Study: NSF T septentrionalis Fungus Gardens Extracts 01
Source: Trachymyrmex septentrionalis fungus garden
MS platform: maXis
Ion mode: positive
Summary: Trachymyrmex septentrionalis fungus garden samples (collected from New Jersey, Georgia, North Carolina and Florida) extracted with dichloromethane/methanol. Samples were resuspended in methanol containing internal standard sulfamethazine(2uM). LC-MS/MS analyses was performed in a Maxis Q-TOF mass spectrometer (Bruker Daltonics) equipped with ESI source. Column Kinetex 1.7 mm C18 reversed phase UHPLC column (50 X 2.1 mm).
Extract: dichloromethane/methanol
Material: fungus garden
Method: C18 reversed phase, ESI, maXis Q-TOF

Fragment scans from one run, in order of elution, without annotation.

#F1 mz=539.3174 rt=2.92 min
195.0745: 21
212.1041: 49
215.1379: 100
217.1253: 25
295.1293: 16
296.1344: 14
302.1380: 12
308.1637: 18
325.1814: 14
326.2301: 13
336.1952: 13
337.9313: 15
370.1573: 15
426.2505: 22
442.2628: 12
448.2225: 18
457.1330: 14
492.2544: 14

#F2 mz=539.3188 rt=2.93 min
196.0791: 10
209.1263: 9
211.1423: 14
212.1012: 23
213.1021: 13
214.0582: 9
215.1367: 100
216.1351: 17
217.1221: 19
295.1379: 20
308.1608: 9
312.1520: 9
312.1942: 10
325.1871: 31
329.1755: 22
377.1294: 9
409.2017: 9
426.2504: 9

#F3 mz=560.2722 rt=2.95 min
185.1288: 5
217.1326: 13
238.1577: 6
245.0746: 6
245.1122: 100
246.1145: 12
254.1551: 6
263.1382: 5
300.1626: 5
368.1000: 4
372.1214: 5
374.1689: 5
392.1868: 7
413.2181: 4
427.1859: 5
445.2096: 4
530.6983: 4
552.8835: 5

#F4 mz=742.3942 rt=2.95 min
284.1223: 44
356.2024: 16
369.2083: 18
383.1937: 68
397.2057: 100
399.2358: 12
468.2867: 47
469.2883: 11
496.2692: 59
497.2724: 48
517.6703: 12
542.1555: 14
560.2687: 15
595.3513: 28
643.3270: 39
644.3243: 11
724.2510: 12
742.3983: 68

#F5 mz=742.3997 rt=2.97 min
229.1554: 21
265.1949: 21
284.1194: 49
285.1297: 23
383.1941: 87
397.2092: 79
450.2718: 20
468.2812: 44
469.2894: 19
496.2751: 87
497.2761: 70
537.1097: 22
567.3525: 31
595.3383: 23
596.3423: 21
643.3214: 66
644.3495: 32
742.3955: 100

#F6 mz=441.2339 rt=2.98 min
193.0565: 8
197.1165: 8
198.0940: 12
229.1526: 100
238.9889: 8
250.8550: 9
264.1287: 11
293.1294: 9
310.1482: 8
312.2030: 10
313.1942: 8
315.1508: 9
354.1956: 9
357.2299: 8
370.9603: 8
421.1721: 8
438.2357: 28
439.2328: 26

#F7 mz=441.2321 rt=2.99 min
194.1119: 13
213.0823: 12
229.1510: 100
230.9586: 14
231.0916: 13
239.0940: 23
240.0914: 12
244.1008: 13
247.1022: 15
249.0945: 14
257.1600: 15
266.0088: 11
285.0629: 15
341.0977: 16
352.1638: 17
405.2223: 12
427.2160: 12
438.2365: 25

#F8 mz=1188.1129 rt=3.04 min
267.1084: 100
268.1147: 14
403.1212: 10
453.1403: 9
655.6516: 9
657.4940: 10
680.4219: 11
682.7128: 9
719.8295: 11
746.5680: 11
775.1164: 9
818.6487: 9
848.1053: 9
911.0132: 10
943.9955: 97
944.9889: 21
1036.2268: 9
1045.2770: 9

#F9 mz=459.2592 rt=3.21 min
195.1136: 3
197.1270: 6
213.1156: 2
215.1394: 4
263.1375: 100
264.1406: 17
265.1436: 2
301.0765: 3
312.1909: 3
360.1909: 56
361.1929: 9
362.1992: 3

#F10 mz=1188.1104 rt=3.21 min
267.1123: 59
268.1176: 12
490.6982: 9
559.4996: 7
628.6773: 8
640.3438: 7
647.0855: 9
662.8691: 8
694.0323: 7
842.4664: 8
882.7487: 11
898.9542: 7
906.7820: 7
924.5449: 7
943.9906: 100
944.9891: 29
1025.2837: 7
1061.3925: 7

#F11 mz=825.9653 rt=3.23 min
301.1453: 11
314.1674: 10
373.1349: 10
497.1889: 11
535.1957: 10
536.9005: 13
540.6196: 9
544.6148: 10
563.1458: 12
581.5217: 10
618.0823: 10
621.2291: 9
622.5056: 12
677.2365: 10
714.2617: 12
792.3121: 10
822.0106: 16
825.9638: 100

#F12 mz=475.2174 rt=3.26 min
229.1594: 16
250.0425: 13
255.1310: 13
262.1068: 14
263.1383: 100
277.1362: 20
289.0555: 15
339.9889: 13
341.1232: 14
343.2193: 13
347.0356: 18
360.1872: 32
366.1707: 17
393.1834: 20
424.3021: 24
431.2320: 15
441.2610: 13
459.1839: 13

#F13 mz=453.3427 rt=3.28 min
182.1558: 8
196.0971: 8
199.0823: 8
209.1649: 49
210.1481: 58
212.1455: 8
215.1314: 8
226.1911: 27
248.1498: 10
308.1524: 8
318.1485: 9
326.2779: 12
335.2417: 28
336.2298: 17
367.2153: 8
435.3311: 68
436.3334: 22
453.3403: 100

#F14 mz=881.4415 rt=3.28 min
268.3004: 13
278.1484: 31
296.1590: 13
327.2135: 12
367.2314: 15
377.2164: 14
391.2255: 14
419.2313: 13
542.2715: 21
557.1184: 12
560.2772: 100
561.2722: 27
589.3312: 24
599.3140: 53
600.3257: 17
617.3238: 13
673.3616: 19
698.3925: 23

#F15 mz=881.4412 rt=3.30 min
268.1660: 22
278.1514: 35
296.1604: 20
326.2088: 18
419.2330: 32
439.2867: 23
496.2760: 19
542.2602: 37
560.2706: 100
561.2756: 39
562.2687: 24
589.3400: 31
590.3378: 20
599.3180: 100
600.3165: 43
617.3282: 49
698.3754: 22
863.4479: 17

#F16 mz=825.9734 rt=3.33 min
215.0503: 8
231.0997: 8
300.1619: 8
314.1661: 12
334.1642: 8
351.1466: 7
353.1210: 8
436.9008: 10
439.2957: 8
445.6852: 8
530.6042: 11
534.5999: 10
561.7034: 8
567.6659: 10
575.4449: 7
641.7127: 9
822.0201: 11
825.9684: 100

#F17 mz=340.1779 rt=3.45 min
194.9652: 61
213.1909: 67
225.0880: 54
233.9889: 42
246.1197: 40
251.1509: 42
270.1487: 44
273.1312: 37
277.1284: 63
287.0553: 63
294.1165: 82
315.1597: 59
325.0089: 39
327.9290: 46
328.6581: 100
337.6673: 65
338.3272: 51

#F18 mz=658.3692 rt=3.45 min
196.1241: 5
304.9962: 5
338.2112: 9
341.0204: 5
346.0332: 6
379.2014: 4
400.0977: 5
421.1012: 5
439.1529: 4
488.1602: 4
489.4884: 5
523.2424: 5
526.1124: 4
536.8926: 4
544.2594: 4
605.1633: 5
620.1279: 5
658.3676: 100

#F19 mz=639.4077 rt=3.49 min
187.1002: 18
197.1261: 70
211.1455: 33
229.1512: 84
230.1539: 18
271.0907: 22
310.2310: 19
311.2152: 18
312.1928: 51
313.1939: 24
319.2043: 16
330.1993: 35
367.2334: 16
411.2611: 100
412.9930: 18
414.0663: 17
557.2859: 20
597.2842: 18

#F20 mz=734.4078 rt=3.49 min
195.1119: 26
199.0988: 18
201.1145: 22
213.1241: 19
226.1216: 19
244.0933: 27
287.0666: 19
296.1206: 21
316.1896: 17
320.1332: 21
395.2260: 17
413.2392: 100
414.2306: 40
487.2028: 19
511.0978: 20
558.6525: 19
646.1437: 18
716.4305: 20

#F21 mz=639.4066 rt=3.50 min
183.1207: 15
229.1538: 21
230.1583: 13
278.1495: 14
292.1973: 30
294.1723: 20
312.1918: 100
313.1939: 24
330.1978: 15
393.2485: 25
411.2604: 81
425.2727: 15
427.2574: 15
430.8482: 14
458.1285: 14
540.3274: 15
541.3514: 19
639.4142: 17

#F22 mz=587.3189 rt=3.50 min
211.1449: 10
212.1019: 21
213.1064: 9
229.1599: 12
263.1382: 100
264.1400: 18
281.0916: 9
292.1279: 11
301.1191: 13
343.1295: 32
361.1587: 12
377.1738: 14
412.2176: 9
471.1403: 11
472.1550: 9
473.1400: 8
474.2350: 15
587.3155: 20

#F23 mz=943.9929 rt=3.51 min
279.1019: 9
284.1100: 7
386.4688: 9
388.8951: 6
424.4615: 14
442.6574: 6
522.1219: 6
643.0671: 6
682.5128: 6
735.2107: 9
736.3420: 6
770.6449: 7
778.2235: 6
824.2404: 9
902.0161: 9
907.3633: 6
927.3076: 6
943.9893: 100

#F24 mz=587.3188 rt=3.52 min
184.1078: 10
211.1471: 11
212.1049: 25
213.1226: 12
240.0632: 11
244.1460: 10
263.1387: 100
264.1364: 18
309.1475: 10
324.1866: 9
325.1831: 27
343.1323: 20
344.1285: 8
360.1989: 9
377.1872: 20
471.1432: 9
474.2329: 10
475.2355: 9

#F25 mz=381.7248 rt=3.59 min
181.0489: 35
183.1497: 100
184.1510: 41
196.0909: 61
200.1074: 38
219.0209: 33
229.0981: 33
231.1010: 28
262.0778: 49
277.0951: 23
281.0415: 33
291.0426: 42
293.1357: 23
317.0135: 38
327.1506: 24
338.9555: 32
359.1861: 41
359.6799: 34

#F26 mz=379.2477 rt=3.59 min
183.1453: 100
201.1035: 27
205.1341: 36
213.0449: 33
213.1229: 27
227.0798: 27
240.0831: 30
243.0787: 25
247.1454: 21
248.1284: 27
259.2202: 23
276.9916: 25
304.9593: 23
305.0089: 23
309.1925: 39
339.2295: 29
343.6628: 28
377.2025: 27

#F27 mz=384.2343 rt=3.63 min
183.1488: 59
184.1538: 14
199.0795: 3
203.1137: 3
205.1293: 100
206.2621: 3
212.0934: 9
230.1042: 4
231.9061: 4
279.1320: 3
316.2107: 3
338.2152: 3
339.1339: 3
349.1248: 3
367.2238: 8
368.2317: 3
373.1691: 4
376.2273: 6

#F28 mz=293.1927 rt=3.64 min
184.1221: 20
194.0834: 42
198.1205: 26
202.1044: 35
208.0283: 16
212.0833: 16
212.1037: 13
216.1196: 16
218.1061: 16
230.1086: 100
247.1244: 23
248.1104: 32
248.1306: 31
249.1235: 19
257.1205: 23
261.1620: 18
274.2607: 15
282.1604: 16

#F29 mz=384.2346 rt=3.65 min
178.1183: 11
183.1497: 50
184.1478: 10
186.1542: 3
199.9625: 3
200.1311: 2
201.0719: 3
203.1202: 3
205.1305: 100
230.1022: 2
243.0917: 2
258.1082: 3
275.1206: 3
287.0645: 3
293.1931: 3
303.9714: 2
367.2287: 7
376.2236: 5

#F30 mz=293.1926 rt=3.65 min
193.1268: 14
194.0750: 10
194.1267: 11
201.1208: 10
202.1078: 19
212.0963: 100
216.1218: 20
220.1118: 32
230.1054: 52
231.1055: 10
235.0045: 12
235.1207: 10
247.0508: 15
248.0765: 14
248.1152: 65
256.9317: 12
257.1194: 45
262.1432: 10

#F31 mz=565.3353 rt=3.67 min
195.1142: 12
212.1374: 17
213.1395: 8
229.1533: 89
229.2156: 6
230.1544: 12
305.8765: 6
316.2003: 8
325.0091: 7
326.2079: 100
327.2080: 13
341.1612: 7
341.9203: 8
376.1843: 7
383.9827: 7
394.2081: 7
408.6698: 6
443.7043: 7

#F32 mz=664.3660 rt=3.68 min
210.0878: 14
229.1545: 93
230.1615: 20
241.0127: 11
280.2086: 24
311.1676: 15
318.0073: 13
326.2065: 100
327.2162: 28
339.1648: 12
340.1617: 11
344.1624: 19
357.2045: 20
372.6771: 11
406.1651: 12
468.8864: 12
598.2595: 11
629.3380: 10

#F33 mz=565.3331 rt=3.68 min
183.1476: 8
195.1114: 22
212.1392: 50
213.1210: 8
215.1379: 8
217.1349: 7
229.1533: 69
230.1595: 12
263.1361: 13
287.0900: 8
320.1536: 8
321.1523: 7
322.0959: 13
326.2075: 100
327.2073: 15
328.2078: 10
365.0952: 9
374.1581: 8

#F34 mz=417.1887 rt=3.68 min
197.1262: 17
230.0901: 11
233.0738: 10
234.0759: 8
247.1533: 10
252.0695: 8
257.1015: 8
264.0773: 8
270.0891: 10
273.1509: 9
304.8546: 10
314.8126: 8
317.1651: 15
352.1734: 8
364.6805: 8
372.6838: 100
373.1799: 39
409.6754: 8

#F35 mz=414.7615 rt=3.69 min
227.1261: 29
230.1193: 26
233.0781: 67
261.1129: 24
262.9125: 19
263.1324: 18
266.0766: 19
268.8960: 18
292.8987: 28
296.1206: 25
333.1466: 21
336.3300: 19
342.8142: 25
359.6681: 28
367.1893: 21
372.6808: 100
373.6941: 25
411.1079: 25

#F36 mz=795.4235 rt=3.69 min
209.0807: 10
230.1144: 56
231.1250: 20
295.0782: 14
329.1831: 19
354.1653: 77
439.2507: 62
440.2545: 15
467.2487: 100
468.2506: 42
469.2499: 13
496.2797: 13
531.1298: 12
538.3113: 12
604.2683: 12
607.9955: 14
654.2941: 11
694.2982: 12

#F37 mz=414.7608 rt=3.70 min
193.0357: 65
204.1019: 81
231.0772: 79
233.0735: 94
234.0821: 74
244.0558: 70
261.0765: 65
283.1745: 75
301.0852: 81
307.1135: 85
314.8277: 90
316.1568: 98
317.1599: 66
326.9060: 65
341.1644: 85
350.1642: 94
370.1649: 70
372.6907: 100

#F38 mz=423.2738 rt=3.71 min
197.0105: 42
217.0967: 38
239.1500: 37
240.1127: 100
244.0270: 29
245.1296: 33
262.9299: 38
281.9333: 41
300.9907: 36
303.9875: 32
306.1462: 52
313.2307: 31
315.0054: 32
323.0479: 36
324.2096: 33
353.0981: 32
403.2022: 86
409.1732: 31

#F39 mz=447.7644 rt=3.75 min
177.1123: 92
227.1075: 75
229.1552: 83
241.1406: 69
243.1226: 81
253.1273: 58
254.0312: 60
275.9353: 100
287.1461: 59
340.1607: 70
367.1362: 80
378.1723: 62
391.2149: 69
419.2202: 58
425.2188: 57
431.1401: 60
437.2215: 58
438.1506: 62

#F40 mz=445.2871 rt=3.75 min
183.1537: 54
235.9985: 49
240.1146: 90
251.0842: 53
267.0728: 55
279.1614: 69
295.0596: 66
298.1820: 100
303.1398: 53
311.1412: 62
331.2188: 63
333.1317: 51
337.1646: 85
351.2603: 57
370.1810: 54
425.2175: 97
425.7188: 74
430.1686: 51

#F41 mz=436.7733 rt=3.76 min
212.1104: 37
225.0408: 49
229.1518: 76
268.9724: 68
279.1494: 56
284.1252: 59
320.1151: 39
326.2173: 100
329.2239: 53
332.0028: 37
348.1775: 78
348.6602: 56
351.6688: 55
367.6610: 70
382.9410: 44
411.2166: 42
419.1456: 41
434.2615: 37

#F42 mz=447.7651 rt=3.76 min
166.0808: 47
204.0592: 51
222.1109: 52
243.1139: 62
255.1660: 41
270.9110: 49
284.1786: 42
306.1473: 100
312.0618: 44
315.1497: 49
391.1963: 68
410.2512: 42
413.0144: 47
422.1799: 57
425.2170: 99
437.2206: 61
444.0948: 48
445.2162: 64

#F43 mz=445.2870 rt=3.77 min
188.0884: 92
230.1718: 80
234.1254: 100
241.0979: 78
245.0907: 89
250.0598: 82
288.9279: 72
304.1171: 70
321.0292: 97
327.0097: 74
332.1742: 68
339.1824: 68
350.1833: 86
354.0010: 70
376.2133: 65
376.7935: 85
425.2134: 89
426.2690: 85

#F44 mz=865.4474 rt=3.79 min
268.1642: 23
278.1487: 35
296.1602: 33
367.2250: 17
381.2537: 20
391.2352: 45
419.2312: 34
420.2321: 14
447.2367: 21
526.2720: 19
544.2781: 100
545.2808: 48
546.2933: 15
599.3209: 69
600.3203: 20
601.3279: 17
617.3431: 24
698.3865: 40

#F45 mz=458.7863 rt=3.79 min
177.1163: 69
181.0952: 87
212.8663: 94
217.1261: 71
238.9708: 87
253.1682: 75
263.1284: 100
281.9868: 100
284.1205: 69
292.0060: 88
303.1427: 78
324.8233: 67
345.0903: 95
370.1811: 64
394.2484: 78
399.9974: 81
417.6838: 78
433.0293: 64

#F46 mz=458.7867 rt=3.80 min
172.9931: 61
177.1349: 78
192.0880: 61
231.1310: 65
243.1157: 83
244.1138: 100
251.9213: 91
268.1291: 64
283.1747: 90
300.1610: 78
313.9394: 62
325.1442: 92
332.1317: 60
343.9894: 67
348.2303: 62
351.0100: 84
359.1375: 66
414.2048: 60

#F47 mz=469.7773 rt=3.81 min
177.1105: 60
195.1281: 66
217.1183: 56
229.1384: 49
242.1474: 68
260.8541: 66
262.1212: 56
264.1698: 51
313.2050: 98
322.1254: 66
350.2048: 64
358.1871: 66
365.1470: 69
370.6598: 89
382.1743: 71
391.1949: 67
447.2346: 62
463.2584: 100

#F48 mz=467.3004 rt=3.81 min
177.1163: 49
196.0866: 78
208.0522: 45
239.1245: 47
262.1381: 56
278.0976: 49
283.1861: 70
295.1449: 50
304.1279: 100
321.1154: 47
325.0741: 60
354.1700: 66
396.8167: 64
439.1626: 95
447.2236: 53
447.7223: 57
463.2502: 57
465.2509: 74

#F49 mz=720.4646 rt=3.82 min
197.1304: 15
229.1552: 33
244.1936: 5
250.9431: 5
283.9402: 5
296.1962: 41
326.2068: 100
327.2028: 13
367.2668: 8
368.2743: 8
395.2601: 19
396.2649: 7
425.2727: 7
468.1520: 5
492.3117: 6
499.0849: 5
520.2434: 6
537.0152: 6

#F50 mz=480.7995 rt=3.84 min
177.1080: 34
221.1348: 30
229.1553: 64
230.1573: 61
263.1204: 22
294.0843: 26
306.9611: 28
317.1472: 26
319.1948: 37
326.2063: 100
327.2064: 42
333.0608: 23
340.2262: 34
361.1485: 31
391.2006: 28
407.1325: 27
435.2176: 23
479.2535: 26

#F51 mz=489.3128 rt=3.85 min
190.1219: 54
219.1143: 62
221.1396: 92
244.1253: 49
262.1275: 65
271.1264: 58
275.1323: 100
286.9015: 53
289.1074: 62
296.1578: 58
323.1636: 54
391.1869: 83
404.9863: 53
419.2227: 62
434.1745: 68
469.2503: 97
469.2957: 63
481.2212: 56

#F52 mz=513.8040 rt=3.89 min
181.0591: 56
235.1142: 59
244.0423: 55
246.1276: 55
250.9262: 55
262.1198: 70
281.9046: 69
304.0500: 62
343.2220: 55
347.1626: 55
374.1380: 55
393.4565: 100
397.8833: 56
423.4896: 67
446.7077: 80
470.2878: 61
491.2437: 59
507.2762: 91

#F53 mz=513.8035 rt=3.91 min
190.1144: 74
204.1111: 77
233.0755: 72
242.9915: 85
245.0302: 75
288.0880: 73
297.1837: 92
368.0963: 71
378.0544: 71
379.0721: 75
399.1134: 100
407.2374: 68
408.9536: 83
423.1469: 75
433.4882: 68
464.2567: 75
481.2522: 67
490.9916: 72

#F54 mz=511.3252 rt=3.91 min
203.1005: 54
215.1089: 51
221.1407: 74
264.8951: 60
299.0005: 60
309.1846: 59
314.1359: 65
331.1776: 72
346.1094: 51
363.1109: 56
365.9138: 58
397.1910: 100
422.2182: 78
439.2856: 61
479.2578: 55
487.2714: 54
509.0158: 52
509.2405: 69

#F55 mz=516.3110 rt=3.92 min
181.0696: 52
227.1052: 50
240.1093: 59
254.1517: 57
278.9683: 55
284.1386: 50
287.9680: 55
342.1877: 51
353.8880: 62
369.9595: 52
390.6780: 69
424.4752: 90
434.4780: 57
480.4848: 50
507.4955: 50
513.2758: 58
513.7747: 100
514.2648: 59

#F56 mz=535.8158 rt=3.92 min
188.0741: 36
199.1148: 45
201.0983: 37
221.1838: 43
224.1249: 36
230.1603: 45
239.1551: 44
283.1829: 50
323.2370: 34
330.1383: 36
339.0342: 42
356.1567: 44
375.1976: 100
407.0736: 37
424.9938: 41
507.2707: 35
513.2648: 35
513.7791: 45

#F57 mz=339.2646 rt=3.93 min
164.9851: 25
187.0237: 13
190.9475: 17
195.1443: 18
197.0343: 10
212.0253: 18
229.0377: 38
248.1634: 26
256.2637: 19
276.2344: 24
280.8075: 21
293.2590: 32
304.2853: 17
304.9069: 10
305.2498: 13
321.3184: 14
322.2322: 22
339.2682: 100

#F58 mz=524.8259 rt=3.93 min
178.1143: 82
221.1402: 100
239.9179: 43
240.1489: 43
291.7444: 54
294.0589: 56
302.0693: 46
346.1538: 58
358.2150: 48
379.0674: 58
391.9173: 68
397.1570: 60
432.9966: 51
437.2585: 44
442.1825: 52
473.2405: 48
483.2260: 52
520.2210: 63

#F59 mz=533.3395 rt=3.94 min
177.1095: 36
186.0669: 29
199.1072: 32
221.1385: 100
225.0836: 26
326.2052: 46
334.9436: 26
353.1906: 23
367.0151: 26
381.1665: 28
413.6853: 28
416.2630: 22
437.2423: 25
442.4778: 43
445.1608: 26
461.1576: 26
481.2452: 32
525.2980: 23

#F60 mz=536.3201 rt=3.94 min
166.0864: 100
182.1254: 36
229.1566: 41
262.1507: 27
275.1027: 27
326.2031: 49
367.1475: 35
371.1489: 31
393.6794: 30
399.0064: 31
403.1390: 49
428.7842: 39
478.0032: 29
482.7183: 36
510.2557: 41
513.2805: 50
523.2680: 33
534.2415: 40

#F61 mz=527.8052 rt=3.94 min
177.1053: 89
193.0116: 78
207.0870: 82
222.9634: 84
229.1542: 72
309.0824: 77
316.0605: 85
337.0844: 75
351.8922: 83
358.1397: 95
390.8606: 73
401.6609: 76
414.4726: 72
422.5128: 100
423.0807: 73
450.2971: 98
498.4915: 75
499.1865: 79

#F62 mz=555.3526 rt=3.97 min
188.1021: 65
199.1127: 48
221.1363: 78
265.1609: 52
266.1871: 56
305.1416: 54
313.2205: 52
327.2160: 49
338.2231: 65
389.8962: 59
390.8896: 52
408.9120: 67
420.9166: 53
461.0647: 100
469.1336: 49
515.2053: 47
526.2067: 48
541.2375: 47

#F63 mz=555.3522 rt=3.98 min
175.0898: 80
219.1197: 75
221.1337: 73
268.1264: 81
284.1266: 75
289.0294: 74
328.1646: 80
328.2258: 75
331.1782: 78
338.2130: 75
354.1149: 92
357.1940: 88
358.2392: 72
388.9041: 72
398.8309: 100
460.6620: 75
462.1951: 88
523.1619: 75

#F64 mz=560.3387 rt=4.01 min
168.8531: 42
177.1155: 57
190.8462: 56
199.0960: 41
221.1370: 58
276.0206: 55
283.0990: 68
327.1990: 42
341.1776: 48
345.0849: 63
356.1433: 37
362.2026: 41
417.1300: 40
433.1600: 78
473.1991: 50
488.1895: 42
557.3071: 98
557.8053: 100

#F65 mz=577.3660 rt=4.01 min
177.1069: 87
199.0274: 82
201.1097: 57
219.1216: 91
219.1445: 78
221.1373: 100
243.1155: 82
273.0923: 67
351.1679: 59
375.2108: 82
393.6808: 72
405.0092: 80
437.2307: 60
466.7231: 60
468.1863: 68
503.1857: 85
512.1981: 73
572.6425: 65

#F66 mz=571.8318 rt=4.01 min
183.1497: 84
199.0908: 74
209.1197: 73
228.9981: 61
268.1025: 65
322.9921: 96
326.2142: 83
380.0493: 72
389.9804: 79
424.2520: 78
435.2339: 62
464.0431: 76
473.2737: 98
480.2680: 71
484.9816: 100
498.9859: 61
518.1967: 75
569.2935: 67

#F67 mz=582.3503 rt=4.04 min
190.0483: 61
195.1144: 58
221.1385: 80
369.9962: 67
408.8778: 100
449.6843: 56
452.0180: 74
463.7005: 76
472.0654: 56
473.2888: 52
480.9825: 69
491.6618: 59
528.9266: 51
543.3865: 53
545.2721: 54
557.3248: 53
579.3279: 69
579.8209: 92

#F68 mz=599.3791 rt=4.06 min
177.1085: 100
210.1208: 38
221.1416: 46
227.0849: 47
263.1363: 69
312.9625: 44
333.9738: 38
338.2010: 42
391.1864: 42
392.1314: 40
408.8436: 40
440.2061: 56
448.2229: 42
465.5703: 51
479.2341: 39
513.6531: 40
549.2294: 45
578.2887: 51

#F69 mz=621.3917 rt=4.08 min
188.1050: 65
199.1205: 87
221.1398: 100
234.0696: 79
284.1768: 77
305.1371: 65
341.0599: 63
343.0089: 75
350.9106: 72
367.1730: 77
429.9963: 79
451.1657: 68
524.2682: 65
525.2872: 65
532.7588: 77
595.3309: 72
613.3337: 79
614.5891: 71

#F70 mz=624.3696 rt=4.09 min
177.1081: 33
199.0931: 24
219.1285: 32
222.1430: 24
265.1656: 40
284.1436: 27
287.1461: 45
309.1869: 35
349.1849: 26
360.1955: 31
375.2002: 30
437.2335: 28
446.2225: 30
461.1950: 28
463.2440: 25
526.2773: 28
533.0804: 30
622.0348: 100

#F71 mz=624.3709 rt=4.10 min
239.1561: 18
282.1821: 19
316.9207: 20
349.1909: 29
373.0093: 20
393.2052: 19
432.9600: 22
437.2410: 23
448.0380: 18
472.8987: 20
477.7180: 19
500.9549: 25
511.1750: 18
523.2642: 18
543.2613: 19
585.6893: 19
611.4661: 18
622.0250: 100

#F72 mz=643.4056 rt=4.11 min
177.1074: 79
205.1396: 37
221.1390: 74
261.1160: 38
265.1687: 53
294.0741: 48
309.1855: 55
327.1124: 38
331.1653: 100
349.1771: 44
442.4805: 40
526.2092: 45
545.5978: 39
547.2700: 39
580.2146: 41
613.3484: 38
639.3506: 49
640.3771: 46

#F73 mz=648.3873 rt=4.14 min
185.0876: 47
222.1399: 45
229.1552: 43
258.8965: 47
283.1358: 63
333.1596: 44
345.6662: 49
378.8896: 53
400.4322: 73
471.2159: 47
484.1599: 58
506.1906: 51
544.1137: 48
567.3152: 52
598.3074: 49
645.3458: 84
645.8576: 59
646.3552: 100

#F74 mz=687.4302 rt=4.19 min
177.1096: 60
188.1008: 81
199.1206: 54
221.1328: 100
240.1152: 49
243.1146: 50
256.0151: 51
265.1605: 93
283.1736: 84
326.2147: 54
353.2162: 60
361.1864: 55
411.2144: 50
415.2693: 51
444.0799: 57
554.3074: 58
577.6511: 60
613.3397: 59
